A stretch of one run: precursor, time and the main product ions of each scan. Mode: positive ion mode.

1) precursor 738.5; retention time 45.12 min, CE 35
304.4 100, 305.5 40, 306.3 57, 335.3 32
336.4 12, 337.4 29, 402.3 3, 595.4 66
596.5 26, 597.5 14, 598.6 4, 718.3 5
719.1 12, 720.3 17

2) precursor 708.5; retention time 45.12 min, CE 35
595.5 100, 596.6 40, 597.6 10

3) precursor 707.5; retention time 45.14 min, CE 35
317.3 4, 577.5 2, 595.5 100, 596.6 23
689.1 3

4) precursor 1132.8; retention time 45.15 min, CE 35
665.5 4, 1043.5 4, 1101.4 100, 1102.6 3

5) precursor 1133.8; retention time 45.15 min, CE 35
665.4 3, 1044.5 3, 1101.5 100, 1102.5 42

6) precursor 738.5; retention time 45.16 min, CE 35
304.4 100, 305.7 31, 306.5 57, 307.6 5
317.3 8, 335.3 42, 336.6 19, 337.4 28
595.5 69, 596.5 28, 597.6 8, 681.0 3
719.1 4, 720.1 23

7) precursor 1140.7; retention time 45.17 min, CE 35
1010.7 4, 1053.6 3, 1054.6 2, 1081.6 100
1082.6 54, 1083.6 20, 1084.8 4, 1111.6 3
1112.5 2, 1121.7 35, 1122.7 21, 1123.7 8
1124.7 2

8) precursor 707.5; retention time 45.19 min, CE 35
317.4 5, 521.5 3, 577.4 3, 595.5 100
596.5 25

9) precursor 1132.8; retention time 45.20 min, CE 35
665.3 2, 1043.6 4, 1101.4 100, 1102.5 4

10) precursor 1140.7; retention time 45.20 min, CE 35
1010.7 4, 1011.6 4, 1053.5 4, 1054.7 3
1081.7 100, 1082.7 54, 1083.7 24, 1084.6 7
1111.6 3, 1112.5 2, 1121.6 39, 1122.6 21
1123.7 9, 1124.7 3

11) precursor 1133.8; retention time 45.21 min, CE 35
1043.6 3, 1101.5 100, 1102.5 49

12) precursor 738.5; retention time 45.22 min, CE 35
304.3 100, 305.4 28, 306.3 94, 335.3 56
336.3 13, 337.4 49, 478.3 6, 494.5 5
595.4 72, 596.5 36, 597.6 12, 640.6 10
718.9 8, 720.1 24

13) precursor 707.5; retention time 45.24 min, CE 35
317.3 4, 577.5 3, 595.5 100, 596.6 24
613.6 2

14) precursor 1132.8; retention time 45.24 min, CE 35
665.5 2, 892.6 2, 1043.5 4, 1083.5 3
1101.4 100, 1102.5 8

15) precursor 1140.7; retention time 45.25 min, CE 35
1010.7 4, 1053.7 4, 1054.7 3, 1081.6 100
1082.7 54, 1083.6 24, 1084.9 5, 1111.9 3
1112.8 2, 1121.7 33, 1122.7 26, 1123.6 9

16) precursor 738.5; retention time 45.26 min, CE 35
304.3 100, 305.4 32, 306.5 93, 317.4 11
335.4 44, 336.4 22, 337.3 34, 553.8 4
595.5 81, 596.5 35, 597.6 10, 625.7 5
719.7 13, 720.4 11

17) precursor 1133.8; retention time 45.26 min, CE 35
1043.3 2, 1044.5 2, 1101.5 100, 1102.5 55

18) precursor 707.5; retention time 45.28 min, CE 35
317.4 4, 595.5 100, 596.5 19, 613.6 2

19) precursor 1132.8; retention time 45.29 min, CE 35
665.3 3, 1043.5 3, 1101.4 100, 1102.5 4

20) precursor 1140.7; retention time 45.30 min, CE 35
1010.7 5, 1011.7 2, 1053.6 4, 1054.7 3
1081.6 100, 1082.7 55, 1083.7 19, 1084.6 8
1111.5 3, 1112.7 2, 1121.7 42, 1122.7 21
1123.7 9, 1124.6 2

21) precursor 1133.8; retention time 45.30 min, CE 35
1044.4 2, 1101.5 100, 1102.5 48

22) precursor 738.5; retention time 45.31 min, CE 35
304.3 93, 305.5 37, 306.4 93, 317.4 10
335.3 63, 336.5 16, 337.5 28, 513.6 5
595.5 100, 596.6 30, 597.5 15, 689.6 6
719.5 26, 720.5 18

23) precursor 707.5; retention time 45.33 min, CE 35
317.4 3, 595.5 100, 596.5 19

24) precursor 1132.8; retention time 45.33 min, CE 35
665.4 2, 1043.5 4, 1101.4 100, 1102.5 6

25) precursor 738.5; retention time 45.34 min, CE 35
304.5 100, 305.5 26, 306.4 70, 317.1 4
335.3 54, 336.4 11, 337.4 29, 402.4 4
595.5 61, 596.4 36, 597.4 14, 686.3 4
719.2 7, 720.3 16

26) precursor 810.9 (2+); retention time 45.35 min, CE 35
666.1 29, 679.9 70, 680.6 59, 722.6 25
727.8 12, 736.4 95, 737.1 100, 788.1 30
994.5 11, 1065.5 13, 1164.6 31, 1165.6 25
1221.7 17, 1222.7 12

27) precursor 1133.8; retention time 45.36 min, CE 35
1043.4 2, 1101.5 100, 1102.5 48

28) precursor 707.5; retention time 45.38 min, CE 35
317.3 4, 543.5 3, 577.6 2, 595.5 100
596.5 25

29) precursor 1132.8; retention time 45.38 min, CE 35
665.3 3, 892.4 3, 1043.6 4, 1101.4 100
1102.6 4

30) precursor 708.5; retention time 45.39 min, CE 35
317.5 4, 595.6 100, 596.5 36, 597.6 13
689.5 3

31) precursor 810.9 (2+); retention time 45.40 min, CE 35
666.1 26, 679.8 59, 680.6 45, 722.7 20
736.5 100, 737.2 84, 788.1 24, 1065.6 14
1066.6 9, 1164.6 30, 1165.6 15, 1166.7 9
1221.6 10, 1222.6 10

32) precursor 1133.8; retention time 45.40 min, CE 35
1043.6 3, 1101.5 100, 1102.5 52

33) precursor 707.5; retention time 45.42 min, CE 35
317.3 4, 543.4 2, 577.6 3, 595.5 100
596.6 23

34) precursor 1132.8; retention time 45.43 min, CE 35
665.4 3, 1043.4 4, 1101.5 100, 1102.5 6

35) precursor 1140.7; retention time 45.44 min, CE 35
879.5 3, 1010.7 7, 1053.6 2, 1054.8 3
1081.6 100, 1082.6 65, 1083.6 24, 1084.7 10
1111.7 2, 1121.7 47, 1122.8 24, 1123.7 10

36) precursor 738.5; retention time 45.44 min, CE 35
304.4 100, 305.5 33, 306.4 67, 335.4 36
336.7 18, 337.5 31, 595.5 50, 596.5 27
597.6 8, 627.0 4, 627.7 6, 713.6 3
719.5 8, 720.3 4

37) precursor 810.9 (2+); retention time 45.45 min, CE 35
666.1 18, 680.1 67, 681.2 11, 722.4 11
723.1 10, 727.6 6, 736.6 100, 737.5 22
788.0 13, 788.6 11, 1065.5 9, 1164.5 25
1165.8 11, 1221.6 6

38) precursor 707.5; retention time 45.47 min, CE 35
317.3 3, 335.4 2, 543.6 2, 595.5 100
596.6 24

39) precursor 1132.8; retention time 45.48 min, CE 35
665.4 3, 1043.6 4, 1101.5 100, 1102.4 3

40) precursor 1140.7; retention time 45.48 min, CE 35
914.7 3, 1010.6 5, 1011.5 2, 1053.6 3
1054.6 3, 1081.6 100, 1082.6 60, 1083.7 21
1084.7 6, 1111.6 4, 1121.7 39, 1122.7 24
1123.7 8, 1124.8 3

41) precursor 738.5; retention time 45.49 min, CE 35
304.3 100, 305.4 18, 306.5 97, 335.4 37
336.4 15, 337.4 31, 402.4 9, 553.6 3
595.6 45, 596.5 33, 597.6 14, 719.0 5
719.9 8, 720.7 6

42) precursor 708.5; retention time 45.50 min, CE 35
317.4 4, 595.5 100, 596.5 37, 597.5 11

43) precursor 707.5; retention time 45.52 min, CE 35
317.3 4, 539.5 2, 577.5 2, 595.5 100
596.5 19, 689.4 2

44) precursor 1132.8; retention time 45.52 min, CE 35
665.4 2, 1043.4 4, 1083.7 2, 1101.5 100
1102.6 4

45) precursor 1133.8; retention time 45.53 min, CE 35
1101.5 100, 1102.5 45

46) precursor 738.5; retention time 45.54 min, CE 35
304.4 100, 305.6 28, 306.4 55, 335.4 40
336.0 9, 336.9 4, 337.5 18, 542.4 3
595.4 78, 596.5 17, 597.7 7, 627.4 3
719.3 5, 720.3 10

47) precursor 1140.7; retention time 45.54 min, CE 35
914.5 2, 1010.8 5, 1053.6 4, 1054.6 2
1055.4 2, 1081.6 100, 1082.7 55, 1083.7 17
1084.7 7, 1121.7 37, 1122.8 22, 1123.7 8
1124.8 2

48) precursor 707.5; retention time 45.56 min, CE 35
317.2 3, 577.6 3, 595.5 100, 596.5 21

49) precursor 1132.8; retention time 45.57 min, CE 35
665.4 3, 1043.4 3, 1101.5 100, 1102.6 8

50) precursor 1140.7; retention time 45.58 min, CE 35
1010.7 5, 1011.6 3, 1053.6 4, 1054.8 4
1081.1 8, 1081.7 100, 1082.7 60, 1083.7 21
1084.8 6, 1111.7 3, 1121.7 46, 1122.6 23
1123.7 9, 1124.6 3

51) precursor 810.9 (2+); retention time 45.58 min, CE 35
666.2 18, 680.0 72, 681.1 17, 722.6 16
736.6 100, 737.6 23, 788.2 16, 793.1 8
1065.6 9, 1164.5 19, 1165.5 12, 1166.6 6
1221.6 7, 1222.6 7

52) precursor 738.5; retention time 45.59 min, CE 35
304.4 100, 305.4 29, 306.4 65, 335.4 46
337.3 36, 402.4 3, 429.3 5, 595.5 57
596.5 19, 597.6 7, 625.7 4, 639.9 3
719.2 5, 720.0 13

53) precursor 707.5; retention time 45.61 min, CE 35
317.4 4, 559.5 2, 595.5 100, 596.5 23
687.8 2

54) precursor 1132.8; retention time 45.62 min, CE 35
665.2 2, 1043.6 5, 1101.4 100, 1102.5 4

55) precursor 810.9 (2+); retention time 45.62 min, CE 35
665.9 21, 666.6 12, 679.8 54, 680.5 40
722.7 25, 736.4 100, 737.1 60, 788.1 23
793.3 9, 794.1 10, 1065.5 10, 1164.6 23
1165.6 18, 1221.6 18

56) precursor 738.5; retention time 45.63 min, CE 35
247.2 4, 304.5 97, 305.4 22, 306.4 100
335.3 48, 336.5 19, 337.4 35, 559.4 6
595.4 91, 596.4 23, 597.5 19, 719.0 11
720.0 16, 720.6 9

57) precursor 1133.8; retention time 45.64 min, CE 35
665.3 3, 1043.4 3, 1101.5 100, 1102.5 47

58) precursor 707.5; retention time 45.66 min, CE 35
317.3 6, 521.6 2, 595.5 100, 596.5 22

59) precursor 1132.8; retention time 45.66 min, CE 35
1043.5 6, 1101.4 100, 1102.4 4

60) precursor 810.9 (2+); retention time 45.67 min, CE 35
666.2 30, 667.1 12, 680.1 100, 681.1 20
722.4 12, 723.0 13, 736.4 95, 737.1 92
787.9 18, 788.6 13, 1065.6 14, 1164.7 22
1165.6 18, 1221.7 14

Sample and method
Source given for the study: Solanum melongena
Mass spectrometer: LTQ-FT (Thermo Fisher Scientific)
Sample: organism: Solanum melongena; tissue: peel of fruit; cultivar: Senryounigou
Title: Comparison of metabolites among eggplant fruit tissues
Accession: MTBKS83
